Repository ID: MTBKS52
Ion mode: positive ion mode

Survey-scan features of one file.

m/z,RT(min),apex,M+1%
137.987,17.95,3.0e1,-
126.966,17.95,2.2e1,-
361.813,17.95,1.4e1,-
102.092,17.95,1.0e1,-
195.993,17.95,8.2e0,-
183.989,17.96,4.4e1,-
184.992,17.96,2.8e1,-
208.425,17.96,7.1e0,-
377.809,17.96,7.1e0,-
156.974,17.97,2.8e1,-
105.963,17.97,9.1e0,-
103.961,17.97,7.1e0,-
263.870,17.98,4.7e1,-
146.983,17.98,2.6e1,-
173.009,17.98,1.4e1,-
185.920,17.98,1.3e1,-
552.654,17.98,5.7e0,-
256.892,17.99,3.4e1,-
480.725,17.99,3.1e1,-
509.724,17.99,2.2e1,-
597.639,17.99,1.9e1,-
273.898,17.99,1.6e1,-
263.877,18.00,3.8e1,-
129.961,18.00,1.7e1,-
434.741,18.00,1.3e1,-
714.574,18.00,1.1e1,-
108.962,18.00,9.1e0,-
112.962,18.00,3.8e1,-
294.869,18.00,1.3e1,-
239.894,18.01,9.8e0,-
786.544,18.01,7.1e0,-
113.021,18.01,6.1e0,-
145.930,18.02,2.5e1,-
134.481,18.02,1.1e1,-
453.782,18.03,4.4e1,-
406.795,18.03,2.0e1,-
481.733,18.03,2.0e1,-
127.460,18.03,1.5e1,-
464.717,18.03,1.1e1,-
102.954,18.03,6.1e0,-
